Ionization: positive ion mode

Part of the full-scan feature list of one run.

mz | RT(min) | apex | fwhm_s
149.959 | 3.26 | 5.1e0 | 3
112.020 | 3.27 | 9.1e0 | 3
137.963 | 3.27 | 4.1e0 | 4
130.010 | 3.28 | 1.0e1 | 3
117.936 | 3.28 | 7.1e0 | 6
112.960 | 3.29 | 9.1e0 | 4
201.112 | 3.30 | 4.1e0 | 3
110.018 | 3.31 | 7.1e0 | 3
156.970 | 3.32 | 5.1e0 | 5
114.977 | 3.33 | 1.0e1 | 6
625.141 | 3.33 | 5.1e0 | 4
158.000 | 3.34 | 1.6e1 | 4
102.016 | 3.34 | 6.1e0 | 9
132.106 | 3.34 | 3.0e0 | 5
131.972 | 3.35 | 5.1e0 | 6
195.922 | 3.35 | 4.1e0 | 6
421.176 | 3.35 | 3.0e0 | 4
185.133 | 3.35 | 3.0e0 | 2
459.199 | 3.37 | 9.1e0 | 5
259.122 | 3.37 | 7.1e0 | 6
119.057 | 3.38 | 2.0e0 | 4
149.950 | 3.39 | 6.1e0 | 4
552.573 | 3.40 | 5.9e0 | 4
112.959 | 3.41 | 1.0e1 | 7
551.918 | 3.42 | 1.1e1 | 3
100.511 | 3.42 | 8.1e0 | 5
165.987 | 3.42 | 3.0e0 | 3
138.058 | 3.42 | 2.8e1 | 2
202.957 | 3.42 | 4.1e0 | 4
142.958 | 3.42 | 2.0e0 | 7
259.113 | 3.43 | 1.2e1 | 4
102.017 | 3.43 | 7.5e0 | 5
100.506 | 3.43 | 5.1e0 | 7
119.057 | 3.43 | 2.0e0 | 4
334.206 | 3.43 | 2.0e0 | 4
100.013 | 3.46 | 3.0e0 | 5
169.980 | 3.47 | 1.2e1 | 7
102.010 | 3.47 | 4.1e0 | 3
199.185 | 3.47 | 3.0e0 | 2
128.955 | 3.48 | 3.3e1 | 9
110.021 | 3.50 | 1.1e1 | 3
184.976 | 3.51 | 6.1e0 | 5
130.012 | 3.52 | 6.4e0 | 5
100.510 | 3.52 | 4.1e0 | 3
171.151 | 3.53 | 5.1e0 | 3
127.079 | 3.54 | 2.5e1 | 3
130.161 | 3.54 | 5.1e0 | 3
102.094 | 3.56 | 5.1e0 | 6
137.074 | 3.56 | 3.8e0 | 3
185.971 | 3.56 | 3.0e0 | 6
111.982 | 3.57 | 9.2e0 | 8
128.954 | 3.58 | 3.1e1 | 8
117.944 | 3.58 | 4.7e0 | 3
169.978 | 3.59 | 1.1e1 | 2
182.983 | 3.59 | 5.1e0 | 6
603.141 | 3.59 | 2.7e1 | 3
158.002 | 3.60 | 1.7e1 | 6
460.271 | 3.60 | 6.1e0 | 3
547.584 | 3.60 | 4.1e0 | 6
724.063 | 3.61 | 1.2e1 | 4
111.021 | 3.62 | 2.5e1 | 46
111.987 | 3.63 | 1.3e1 | 4
112.960 | 3.63 | 6.3e0 | 4
130.158 | 3.64 | 1.5e1 | 3
481.127 | 3.64 | 8.1e0 | 4
112.025 | 3.64 | 7.1e0 | 6
468.032 | 3.64 | 5.1e0 | 5
169.980 | 3.65 | 8.1e0 | 4
467.123 | 3.66 | 3.0e1 | 3
449.117 | 3.66 | 3.0e1 | 3
444.214 | 3.67 | 1.2e1 | 4
114.970 | 3.67 | 1.0e1 | 6
845.211 | 3.67 | 7.1e0 | 4
100.017 | 3.68 | 2.0e0 | 2
293.120 | 3.69 | 2.6e1 | 4
457.125 | 3.69 | 6.1e0 | 3
474.254 | 3.69 | 2.0e0 | 4
773.217 | 3.69 | 1.6e1 | 3
263.154 | 3.69 | 1.3e1 | 3
111.019 | 3.72 | 2.9e1 | 4
159.969 | 3.72 | 9.5e0 | 4
111.529 | 3.72 | 2.0e0 | 4
100.510 | 3.73 | 9.0e0 | 9
187.964 | 3.73 | 5.1e0 | 3
115.969 | 3.74 | 1.1e1 | 4
141.962 | 3.75 | 3.3e1 | 11
128.955 | 3.75 | 3.8e1 | 13
102.013 | 3.75 | 9.1e0 | 3
142.958 | 3.75 | 3.0e0 | 7
143.958 | 3.76 | 9.1e0 | 2
110.018 | 3.76 | 9.0e0 | 13
117.938 | 3.76 | 7.1e0 | 4
158.002 | 3.78 | 1.6e1 | 7
115.966 | 3.78 | 1.3e1 | 6
130.015 | 3.78 | 5.1e0 | 6
209.107 | 3.78 | 5.1e0 | 5
139.969 | 3.78 | 3.0e0 | 4
111.982 | 3.79 | 1.1e1 | 4
1214.215 | 3.80 | 2.2e1 | 4
112.956 | 3.80 | 8.1e0 | 3
652.181 | 3.80 | 2.0e0 | 6
260.110 | 3.80 | 2.0e0 | 4
406.171 | 3.81 | 2.6e1 | 6
681.070 | 3.81 | 2.2e1 | 4
318.032 | 3.81 | 9.1e0 | 3
619.113 | 3.84 | 1.2e1 | 6
139.025 | 3.84 | 4.1e0 | 5
635.082 | 3.85 | 3.1e1 | 4
317.541 | 3.85 | 5.1e0 | 4
186.957 | 3.86 | 2.5e1 | 5
338.553 | 3.86 | 2.2e1 | 5
171.994 | 3.86 | 8.1e0 | 3
1162.294 | 3.86 | 2.9e1 | 3
599.614 | 3.86 | 1.2e1 | 4
568.708 | 3.86 | 1.1e1 | 5
1779.419 | 3.86 | 8.1e0 | 2
407.181 | 3.86 | 7.1e0 | 3
158.010 | 3.88 | 1.2e1 | 5
100.506 | 3.88 | 6.1e0 | 3
114.972 | 3.90 | 9.1e0 | 5
102.090 | 3.90 | 6.9e0 | 7
1175.292 | 3.91 | 1.5e1 | 3
644.155 | 3.92 | 3.4e1 | 3
754.075 | 3.92 | 1.4e1 | 3
633.140 | 3.93 | 3.0e1 | 4
111.021 | 3.93 | 2.9e1 | 25
545.037 | 3.93 | 2.3e1 | 3
115.965 | 3.94 | 7.1e0 | 3
503.015 | 3.94 | 4.1e0 | 3
158.003 | 3.95 | 1.6e1 | 4
757.227 | 3.97 | 3.5e1 | 2
111.983 | 3.97 | 1.3e1 | 2
727.220 | 3.97 | 2.5e1 | 4
334.147 | 3.98 | 1.7e1 | 3
114.972 | 3.98 | 8.1e0 | 7
110.021 | 3.99 | 1.2e1 | 6
156.963 | 3.99 | 5.9e0 | 9
100.507 | 4.00 | 6.1e0 | 4
158.008 | 4.01 | 1.5e1 | 6
128.954 | 4.02 | 3.6e1 | 9
186.963 | 4.02 | 2.5e1 | 4
660.813 | 4.02 | 1.3e1 | 3
112.962 | 4.03 | 9.1e0 | 6
111.026 | 4.04 | 2.5e1 | 5
432.286 | 4.04 | 1.2e1 | 5
102.095 | 4.04 | 6.1e0 | 4
587.143 | 4.05 | 2.5e1 | 4
139.022 | 4.05 | 7.1e0 | 5
115.961 | 4.06 | 6.6e0 | 3
416.240 | 4.07 | 1.1e1 | 3
1070.140 | 4.08 | 2.9e1 | 3
293.066 | 4.09 | 2.9e1 | 4
115.967 | 4.10 | 6.8e0 | 3
102.091 | 4.10 | 6.1e0 | 8
151.043 | 4.12 | 3.2e1 | 4
142.962 | 4.12 | 4.1e0 | 4
141.962 | 4.13 | 3.1e1 | 9
597.164 | 4.13 | 9.1e0 | 7
114.974 | 4.13 | 9.5e0 | 5
587.146 | 4.14 | 3.6e1 | 5
902.141 | 4.15 | 6.1e0 | 3
902.639 | 4.16 | 3.0e0 | 3
664.070 | 4.17 | 3.6e1 | 3
111.983 | 4.17 | 1.4e1 | 5
613.156 | 4.17 | 7.1e0 | 6
617.070 | 4.17 | 5.1e0 | 4
111.522 | 4.17 | 3.0e0 | 5
141.959 | 4.19 | 3.4e1 | 4
102.017 | 4.19 | 7.1e0 | 6
117.937 | 4.19 | 5.1e0 | 5
155.075 | 4.19 | 5.1e0 | 4
130.007 | 4.20 | 9.1e0 | 5
611.169 | 4.21 | 3.6e1 | 11
159.970 | 4.21 | 1.1e1 | 5
186.958 | 4.22 | 2.5e1 | 6
145.927 | 4.22 | 9.1e0 | 6
111.024 | 4.24 | 2.0e1 | 5
100.507 | 4.24 | 9.1e0 | 7
139.020 | 4.24 | 5.1e0 | 7
141.964 | 4.24 | 3.1e1 | 3
112.959 | 4.24 | 8.1e0 | 4
112.024 | 4.24 | 7.1e0 | 4
172.003 | 4.25 | 8.1e0 | 3
946.167 | 4.27 | 1.2e1 | 3
111.984 | 4.27 | 1.1e1 | 4
599.202 | 4.28 | 3.6e1 | 3
158.006 | 4.28 | 2.1e1 | 11
102.032 | 4.31 | 7.8e0 | 3
112.960 | 4.34 | 7.1e0 | 5
117.939 | 4.34 | 6.9e0 | 3
579.183 | 4.35 | 1.9e1 | 2
112.019 | 4.35 | 1.5e1 | 6
143.963 | 4.35 | 5.1e0 | 7
159.965 | 4.35 | 9.1e0 | 7
149.956 | 4.35 | 5.3e0 | 7
141.962 | 4.37 | 3.3e1 | 8
609.275 | 4.37 | 4.1e0 | 5
598.177 | 4.38 | 1.2e1 | 5
577.160 | 4.39 | 1.5e1 | 5
771.208 | 4.41 | 2.5e1 | 4
801.179 | 4.41 | 2.2e1 | 4
1467.327 | 4.41 | 1.0e1 | 3
316.217 | 4.41 | 6.1e0 | 2
102.029 | 4.41 | 4.1e0 | 4
1274.302 | 4.41 | 4.1e0 | 2
184.996 | 4.41 | 4.1e0 | 5
651.620 | 4.42 | 2.0e1 | 3
809.196 | 4.42 | 1.3e1 | 3
594.159 | 4.45 | 8.1e0 | 7
579.176 | 4.46 | 3.6e1 | 7
611.164 | 4.46 | 2.3e1 | 6
611.174 | 4.47 | 2.4e1 | 6
100.510 | 4.47 | 1.0e1 | 3
804.434 | 4.47 | 7.1e0 | 4
114.986 | 4.47 | 5.0e0 | 5
154.970 | 4.47 | 4.9e0 | 6
141.963 | 4.49 | 2.9e1 | 4
737.097 | 4.49 | 2.3e1 | 5
111.983 | 4.49 | 1.3e1 | 6
171.992 | 4.49 | 9.1e0 | 5
114.974 | 4.52 | 1.0e1 | 5
682.146 | 4.52 | 2.6e1 | 4
129.952 | 4.52 | 5.1e0 | 5
159.973 | 4.54 | 9.1e0 | 6
187.965 | 4.56 | 5.1e0 | 6
323.117 | 4.56 | 3.0e0 | 4
496.218 | 4.57 | 2.1e1 | 3
111.985 | 4.57 | 1.5e1 | 4
112.021 | 4.58 | 1.6e1 | 4
115.965 | 4.58 | 1.4e1 | 4
141.962 | 4.59 | 3.4e1 | 14
139.025 | 4.59 | 6.1e0 | 5
432.119 | 4.59 | 2.0e0 | 3
111.989 | 4.61 | 1.4e1 | 7
682.215 | 4.62 | 7.1e0 | 2
163.134 | 4.63 | 1.7e1 | 3
370.249 | 4.63 | 1.3e1 | 3
579.168 | 4.63 | 7.1e0 | 4
114.971 | 4.63 | 6.1e0 | 5
578.177 | 4.64 | 1.3e1 | 4
671.164 | 4.64 | 8.7e0 | 5
143.041 | 4.64 | 4.1e0 | 5
543.189 | 4.65 | 1.8e1 | 4
544.112 | 4.65 | 1.2e1 | 4
130.013 | 4.65 | 7.1e0 | 6
609.190 | 4.66 | 2.8e1 | 4
126.964 | 4.66 | 6.1e0 | 4
577.167 | 4.67 | 2.8e1 | 6
130.005 | 4.67 | 8.1e0 | 5
165.059 | 4.68 | 3.0e1 | 3
289.997 | 4.68 | 2.7e1 | 3
148.054 | 4.68 | 1.5e1 | 3
112.017 | 4.68 | 1.4e1 | 5
111.521 | 4.68 | 5.1e0 | 11
145.929 | 4.70 | 1.0e1 | 10
114.974 | 4.70 | 9.1e0 | 8
557.177 | 4.71 | 3.7e1 | 3
791.149 | 4.71 | 8.1e0 | 3
736.389 | 4.72 | 6.1e0 | 3
102.018 | 4.73 | 9.3e0 | 3
139.978 | 4.74 | 6.4e0 | 4
736.389 | 4.74 | 6.1e0 | 3
322.074 | 4.75 | 1.6e1 | 3
596.173 | 4.76 | 1.9e1 | 5
331.076 | 4.76 | 4.1e0 | 3
115.965 | 4.77 | 1.2e1 | 8
130.013 | 4.77 | 7.2e0 | 6
550.272 | 4.79 | 5.1e0 | 6
577.160 | 4.79 | 3.8e1 | 9
111.022 | 4.79 | 3.3e1 | 12
141.965 | 4.79 | 3.0e1 | 5
100.508 | 4.79 | 7.1e0 | 5
207.073 | 4.81 | 1.3e1 | 4
186.960 | 4.82 | 2.5e1 | 7
112.015 | 4.82 | 1.5e1 | 6
158.007 | 4.83 | 1.4e1 | 9
624.298 | 4.83 | 1.3e1 | 4
334.999 | 4.83 | 9.1e0 | 3
141.959 | 4.85 | 2.9e1 | 10
857.171 | 4.85 | 2.2e1 | 3
843.199 | 4.85 | 6.1e0 | 5
813.196 | 4.86 | 2.1e1 | 3
809.178 | 4.86 | 1.9e1 | 5
624.271 | 4.86 | 1.3e1 | 4
1572.452 | 4.86 | 9.1e0 | 5
834.216 | 4.86 | 7.6e0 | 4
143.967 | 4.87 | 8.1e0 | 6
413.079 | 4.89 | 3.2e1 | 4
1595.333 | 4.89 | 3.1e1 | 4
386.140 | 4.89 | 1.4e1 | 3
657.190 | 4.90 | 2.5e1 | 4
405.074 | 4.90 | 1.0e1 | 4
100.510 | 4.90 | 9.1e0 | 10
113.017 | 4.91 | 5.9e0 | 7
112.015 | 4.92 | 9.1e0 | 4
140.994 | 4.92 | 8.1e0 | 2
748.144 | 4.94 | 1.6e1 | 4
567.190 | 4.95 | 2.4e1 | 4
580.196 | 4.96 | 6.2e0 | 4
158.003 | 4.97 | 1.7e1 | 5
671.187 | 4.99 | 3.0e1 | 4
111.020 | 5.00 | 3.9e1 | 53
186.961 | 5.00 | 3.5e1 | 9
565.164 | 5.00 | 4.1e0 | 4
578.161 | 5.03 | 2.1e1 | 3
569.318 | 5.04 | 2.9e1 | 3
638.184 | 5.04 | 2.3e1 | 3
595.159 | 5.06 | 3.3e1 | 3
801.216 | 5.07 | 1.2e1 | 4
112.960 | 5.07 | 1.3e1 | 4
509.133 | 5.08 | 2.5e1 | 3
112.019 | 5.08 | 1.9e1 | 7
112.964 | 5.08 | 1.1e1 | 6
117.937 | 5.10 | 1.3e1 | 3
169.981 | 5.11 | 1.2e1 | 12
127.040 | 5.11 | 8.1e0 | 4
163.062 | 5.12 | 1.1e1 | 3
116.976 | 5.12 | 3.0e0 | 4
595.177 | 5.13 | 3.2e1 | 3
186.962 | 5.13 | 3.2e1 | 4
787.208 | 5.13 | 1.8e1 | 3
143.966 | 5.13 | 6.1e0 | 5
609.151 | 5.13 | 3.0e0 | 4
100.513 | 5.14 | 1.1e1 | 7
110.019 | 5.15 | 1.6e1 | 6
159.977 | 5.15 | 8.1e0 | 4
139.030 | 5.15 | 6.1e0 | 5
102.091 | 5.15 | 6.1e0 | 3
639.207 | 5.16 | 3.0e1 | 3
130.009 | 5.16 | 9.1e0 | 9
102.008 | 5.16 | 4.1e0 | 4
126.958 | 5.16 | 4.1e0 | 4
145.936 | 5.17 | 1.2e1 | 3
607.184 | 5.17 | 8.1e0 | 4
111.984 | 5.18 | 2.4e1 | 6
100.014 | 5.18 | 5.1e0 | 3
158.009 | 5.19 | 1.4e1 | 4
115.965 | 5.19 | 1.3e1 | 5
581.154 | 5.19 | 4.1e0 | 5
186.959 | 5.20 | 3.5e1 | 6
159.967 | 5.21 | 8.1e0 | 3
117.961 | 5.21 | 5.1e0 | 6
209.162 | 5.22 | 2.1e1 | 4
113.020 | 5.23 | 5.4e0 | 5
115.970 | 5.24 | 1.3e1 | 7
105.032 | 5.24 | 1.2e1 | 6
187.964 | 5.24 | 5.1e0 | 4
713.240 | 5.28 | 5.1e0 | 3
102.014 | 5.28 | 3.6e0 | 2
989.280 | 5.28 | 9.1e0 | 3
1284.718 | 5.28 | 8.1e0 | 3
590.082 | 5.29 | 2.5e1 | 5
509.147 | 5.29 | 1.3e1 | 5
1009.213 | 5.30 | 1.0e1 | 3
111.990 | 5.31 | 1.5e1 | 5
868.270 | 5.31 | 4.1e0 | 6
117.938 | 5.32 | 6.5e0 | 5
191.147 | 5.34 | 2.7e1 | 3
158.000 | 5.34 | 1.5e1 | 5
100.510 | 5.34 | 1.1e1 | 6
948.482 | 5.34 | 6.1e0 | 6
732.222 | 5.34 | 5.1e0 | 3
141.960 | 5.35 | 3.4e1 | 2
154.997 | 5.37 | 1.2e1 | 4
112.016 | 5.39 | 1.7e1 | 5
156.969 | 5.39 | 1.1e1 | 6
139.989 | 5.40 | 1.1e1 | 3
137.992 | 5.40 | 3.0e0 | 3
113.013 | 5.41 | 3.0e0 | 3
868.300 | 5.42 | 5.1e0 | 3
112.963 | 5.43 | 1.2e1 | 9
102.010 | 5.43 | 4.9e0 | 3
158.013 | 5.44 | 2.0e1 | 4
141.963 | 5.45 | 3.2e1 | 6
186.962 | 5.45 | 3.6e1 | 16
184.978 | 5.45 | 8.1e0 | 5
117.968 | 5.46 | 1.0e1 | 4
149.957 | 5.46 | 3.6e0 | 3
419.166 | 5.47 | 3.0e0 | 3
331.086 | 5.50 | 3.0e1 | 4
112.016 | 5.50 | 2.1e1 | 5
241.889 | 5.50 | 6.1e0 | 4
397.078 | 5.51 | 1.2e1 | 4
102.040 | 5.51 | 4.6e0 | 4
691.218 | 5.52 | 3.8e1 | 4
723.263 | 5.52 | 9.1e0 | 5
514.152 | 5.53 | 3.9e1 | 4
736.230 | 5.53 | 3.3e1 | 5
154.991 | 5.53 | 1.6e1 | 5
653.192 | 5.53 | 7.1e0 | 4
177.061 | 5.54 | 2.3e1 | 4
111.523 | 5.54 | 7.1e0 | 6
158.005 | 5.55 | 1.6e1 | 5
111.987 | 5.56 | 1.9e1 | 4
574.172 | 5.56 | 1.6e1 | 4
801.246 | 5.56 | 2.0e1 | 4
100.509 | 5.56 | 1.0e1 | 8
110.022 | 5.60 | 1.9e1 | 18
158.001 | 5.60 | 1.6e1 | 5
155.983 | 5.60 | 5.1e0 | 4
